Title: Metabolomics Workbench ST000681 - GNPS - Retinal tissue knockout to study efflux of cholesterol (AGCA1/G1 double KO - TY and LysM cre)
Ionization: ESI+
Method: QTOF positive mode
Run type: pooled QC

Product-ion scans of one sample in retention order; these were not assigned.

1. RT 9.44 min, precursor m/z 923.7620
<peakList>
<Peak mz="277.2157" intensity="0.025"/>
<Peak mz="569.4536" intensity="0.012"/>
<Peak mz="577.5226" intensity="0.083"/>
<Peak mz="595.4764" intensity="0.068"/>
<Peak mz="597.4912" intensity="0.035"/>
<Peak mz="599.5076" intensity="0.046"/>
<Peak mz="601.5175" intensity="0.065"/>
<Peak mz="603.5364" intensity="0.093"/>
<Peak mz="613.4850" intensity="0.029"/>
<Peak mz="615.4976" intensity="0.236"/>
<Peak mz="617.5145" intensity="0.086"/>
<Peak mz="623.4993" intensity="0.022"/>
<Peak mz="641.5086" intensity="0.013"/>
<Peak mz="643.4733" intensity="0.012"/>
<Peak mz="750.6716" intensity="0.019"/>
<Peak mz="843.6586" intensity="0.072"/>
<Peak mz="869.7079" intensity="0.338"/>
<Peak mz="879.7438" intensity="0.171"/>
<Peak mz="897.7491" intensity="0.274"/>
<Peak mz="914.6794" intensity="0.044"/>
<Peak mz="914.7714" intensity="0.688"/>
<Peak mz="923.7712" intensity="1.000"/>
</peakList>

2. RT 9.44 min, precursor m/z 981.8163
<peakList>
<Peak mz="59.0630" intensity="0.014"/>
<Peak mz="577.5198" intensity="0.025"/>
<Peak mz="595.4725" intensity="0.024"/>
<Peak mz="601.5255" intensity="0.023"/>
<Peak mz="603.5400" intensity="0.032"/>
<Peak mz="613.4882" intensity="0.013"/>
<Peak mz="615.4989" intensity="0.062"/>
<Peak mz="617.5200" intensity="0.031"/>
<Peak mz="641.5126" intensity="0.014"/>
<Peak mz="869.6411" intensity="0.012"/>
<Peak mz="869.7069" intensity="0.137"/>
<Peak mz="879.7485" intensity="0.062"/>
<Peak mz="897.7601" intensity="0.103"/>
<Peak mz="914.7606" intensity="0.323"/>
<Peak mz="923.7679" intensity="1.000"/>
<Peak mz="981.8213" intensity="0.282"/>
</peakList>

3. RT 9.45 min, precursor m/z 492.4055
<peakList>
<Peak mz="60.0837" intensity="0.037"/>
<Peak mz="102.1277" intensity="1.000"/>
<Peak mz="102.8840" intensity="0.015"/>
<Peak mz="337.2776" intensity="0.012"/>
<Peak mz="363.1685" intensity="0.028"/>
<Peak mz="478.3927" intensity="0.727"/>
<Peak mz="478.4633" intensity="0.011"/>
<Peak mz="492.4025" intensity="0.158"/>
</peakList>

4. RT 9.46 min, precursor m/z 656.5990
<peakList>
<Peak mz="135.1179" intensity="0.031"/>
<Peak mz="147.1160" intensity="0.041"/>
<Peak mz="149.1301" intensity="0.015"/>
<Peak mz="161.1335" intensity="0.026"/>
<Peak mz="175.1470" intensity="0.018"/>
<Peak mz="215.1780" intensity="0.014"/>
<Peak mz="217.1993" intensity="0.012"/>
<Peak mz="229.1911" intensity="0.013"/>
<Peak mz="233.2217" intensity="0.017"/>
<Peak mz="243.2115" intensity="0.020"/>
<Peak mz="257.2266" intensity="0.014"/>
<Peak mz="271.2258" intensity="0.057"/>
<Peak mz="287.2730" intensity="0.017"/>
<Peak mz="307.1015" intensity="0.011"/>
<Peak mz="369.3503" intensity="1.000"/>
<Peak mz="391.2878" intensity="0.012"/>
<Peak mz="419.2505" intensity="0.013"/>
<Peak mz="439.3779" intensity="0.020"/>
<Peak mz="478.3857" intensity="0.313"/>
<Peak mz="492.4041" intensity="0.110"/>
<Peak mz="639.5764" intensity="0.095"/>
<Peak mz="656.5970" intensity="0.215"/>
</peakList>

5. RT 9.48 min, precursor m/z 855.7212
<peakList>
<Peak mz="59.0623" intensity="0.026"/>
<Peak mz="517.4274" intensity="0.027"/>
<Peak mz="519.4410" intensity="0.025"/>
<Peak mz="521.4526" intensity="0.020"/>
<Peak mz="597.4794" intensity="0.020"/>
<Peak mz="797.6557" intensity="0.017"/>
<Peak mz="814.6934" intensity="0.239"/>
<Peak mz="819.6484" intensity="1.000"/>
<Peak mz="855.7172" intensity="0.209"/>
</peakList>

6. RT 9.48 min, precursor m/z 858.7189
<peakList>
<Peak mz="493.4130" intensity="0.012"/>
<Peak mz="517.4249" intensity="0.016"/>
<Peak mz="519.4542" intensity="0.015"/>
<Peak mz="541.4239" intensity="0.016"/>
<Peak mz="547.4738" intensity="0.038"/>
<Peak mz="549.4878" intensity="0.083"/>
<Peak mz="573.4881" intensity="0.013"/>
<Peak mz="574.4814" intensity="0.011"/>
<Peak mz="575.4998" intensity="0.027"/>
<Peak mz="577.5105" intensity="0.011"/>
<Peak mz="597.4916" intensity="0.015"/>
<Peak mz="599.5030" intensity="0.032"/>
<Peak mz="601.5200" intensity="0.014"/>
<Peak mz="602.5183" intensity="0.012"/>
<Peak mz="797.6590" intensity="0.018"/>
<Peak mz="814.6843" intensity="0.245"/>
<Peak mz="819.6490" intensity="1.000"/>
<Peak mz="841.6907" intensity="0.025"/>
<Peak mz="855.5891" intensity="0.018"/>
<Peak mz="855.7223" intensity="0.362"/>
<Peak mz="855.7985" intensity="0.016"/>
<Peak mz="858.7310" intensity="0.477"/>
</peakList>

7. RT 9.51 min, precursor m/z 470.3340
<peakList>
<Peak mz="59.0506" intensity="0.038"/>
<Peak mz="59.0587" intensity="0.030"/>
<Peak mz="87.0441" intensity="0.045"/>
<Peak mz="102.1290" intensity="0.033"/>
<Peak mz="149.0238" intensity="0.208"/>
<Peak mz="175.1313" intensity="0.067"/>
<Peak mz="203.1292" intensity="0.034"/>
<Peak mz="205.0830" intensity="0.032"/>
<Peak mz="233.1747" intensity="0.081"/>
<Peak mz="261.1732" intensity="0.039"/>
<Peak mz="279.0949" intensity="0.208"/>
<Peak mz="313.1460" intensity="0.068"/>
<Peak mz="313.1707" intensity="0.036"/>
<Peak mz="324.2203" intensity="0.029"/>
<Peak mz="366.2646" intensity="1.000"/>
<Peak mz="366.3148" intensity="0.072"/>
<Peak mz="366.3393" intensity="0.039"/>
<Peak mz="380.2473" intensity="0.114"/>
<Peak mz="380.2858" intensity="0.490"/>
<Peak mz="453.3004" intensity="0.160"/>
<Peak mz="453.3242" intensity="0.043"/>
<Peak mz="470.3314" intensity="0.377"/>
</peakList>

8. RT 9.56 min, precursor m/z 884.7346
<peakList>
<Peak mz="573.4897" intensity="0.087"/>
<Peak mz="575.5053" intensity="0.148"/>
<Peak mz="577.5219" intensity="0.020"/>
<Peak mz="599.5045" intensity="0.021"/>
<Peak mz="600.5122" intensity="0.013"/>
<Peak mz="601.5192" intensity="0.016"/>
<Peak mz="625.5220" intensity="0.011"/>
<Peak mz="840.7108" intensity="0.023"/>
<Peak mz="845.6664" intensity="1.000"/>
<Peak mz="867.7026" intensity="0.069"/>
</peakList>

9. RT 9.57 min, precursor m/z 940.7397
<peakList>
<Peak mz="285.2222" intensity="0.011"/>
<Peak mz="311.2448" intensity="0.011"/>
<Peak mz="337.2735" intensity="0.011"/>
<Peak mz="573.4956" intensity="0.011"/>
<Peak mz="575.5033" intensity="0.014"/>
<Peak mz="577.5181" intensity="0.039"/>
<Peak mz="579.5339" intensity="0.018"/>
<Peak mz="595.4757" intensity="0.044"/>
<Peak mz="603.5331" intensity="0.034"/>
<Peak mz="619.4821" intensity="0.020"/>
<Peak mz="621.4865" intensity="0.099"/>
<Peak mz="623.5055" intensity="0.014"/>
<Peak mz="641.5159" intensity="0.014"/>
<Peak mz="649.5211" intensity="0.009"/>
<Peak mz="845.6664" intensity="0.047"/>
<Peak mz="846.6701" intensity="0.009"/>
<Peak mz="884.7553" intensity="0.126"/>
<Peak mz="905.7556" intensity="0.106"/>
<Peak mz="923.7606" intensity="0.065"/>
<Peak mz="931.6977" intensity="0.059"/>
<Peak mz="931.8064" intensity="0.619"/>
<Peak mz="940.7486" intensity="1.000"/>
</peakList>

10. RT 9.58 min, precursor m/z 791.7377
<peakList>
<Peak mz="491.4102" intensity="0.395"/>
<Peak mz="492.4125" intensity="0.644"/>
<Peak mz="493.4251" intensity="0.604"/>
<Peak mz="494.4283" intensity="1.000"/>
<Peak mz="495.4400" intensity="0.128"/>
<Peak mz="496.4441" intensity="0.209"/>
<Peak mz="517.4249" intensity="0.148"/>
<Peak mz="518.4299" intensity="0.286"/>
<Peak mz="519.4407" intensity="0.196"/>
<Peak mz="520.4444" intensity="0.372"/>
<Peak mz="545.4560" intensity="0.151"/>
<Peak mz="546.4596" intensity="0.363"/>
<Peak mz="547.4685" intensity="0.085"/>
<Peak mz="548.4749" intensity="0.204"/>
<Peak mz="573.4877" intensity="0.203"/>
<Peak mz="574.4910" intensity="0.563"/>
<Peak mz="575.5021" intensity="0.089"/>
<Peak mz="576.5070" intensity="0.245"/>
<Peak mz="601.5191" intensity="0.209"/>
<Peak mz="602.5229" intensity="0.723"/>
<Peak mz="731.6204" intensity="0.289"/>
<Peak mz="774.6700" intensity="0.386"/>
</peakList>

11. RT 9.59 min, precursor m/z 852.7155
<peakList>
<Peak mz="184.0700" intensity="0.015"/>
<Peak mz="313.2742" intensity="0.017"/>
<Peak mz="507.4416" intensity="0.015"/>
<Peak mz="521.4608" intensity="0.014"/>
<Peak mz="523.4710" intensity="0.554"/>
<Peak mz="547.4722" intensity="0.019"/>
<Peak mz="549.4767" intensity="0.030"/>
<Peak mz="549.5011" intensity="0.015"/>
<Peak mz="551.5015" intensity="0.044"/>
<Peak mz="561.4432" intensity="0.015"/>
<Peak mz="575.5019" intensity="0.079"/>
<Peak mz="577.5184" intensity="0.097"/>
<Peak mz="589.4911" intensity="0.017"/>
<Peak mz="603.5363" intensity="0.038"/>
<Peak mz="770.6359" intensity="0.015"/>
<Peak mz="793.1203" intensity="0.014"/>
<Peak mz="795.6495" intensity="1.000"/>
<Peak mz="817.6932" intensity="0.082"/>
<Peak mz="833.6863" intensity="0.362"/>
<Peak mz="834.5909" intensity="0.051"/>
<Peak mz="834.7231" intensity="0.914"/>
<Peak mz="852.7082" intensity="0.340"/>
</peakList>

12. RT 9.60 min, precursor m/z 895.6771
<peakList>
<Peak mz="337.2730" intensity="0.015"/>
<Peak mz="545.4566" intensity="0.040"/>
<Peak mz="551.5044" intensity="0.026"/>
<Peak mz="567.4448" intensity="0.018"/>
<Peak mz="569.4578" intensity="0.127"/>
<Peak mz="571.4724" intensity="0.171"/>
<Peak mz="573.4874" intensity="0.117"/>
<Peak mz="577.5160" intensity="0.052"/>
<Peak mz="578.5216" intensity="0.078"/>
<Peak mz="580.5369" intensity="0.015"/>
<Peak mz="593.5139" intensity="0.050"/>
<Peak mz="595.4708" intensity="0.109"/>
<Peak mz="597.4844" intensity="0.087"/>
<Peak mz="598.4850" intensity="0.041"/>
<Peak mz="599.4986" intensity="0.082"/>
<Peak mz="600.4985" intensity="0.035"/>
<Peak mz="604.5399" intensity="0.036"/>
<Peak mz="831.6913" intensity="0.019"/>
<Peak mz="849.6994" intensity="0.165"/>
<Peak mz="860.7784" intensity="0.031"/>
<Peak mz="866.7251" intensity="1.000"/>
<Peak mz="878.7357" intensity="0.071"/>
</peakList>
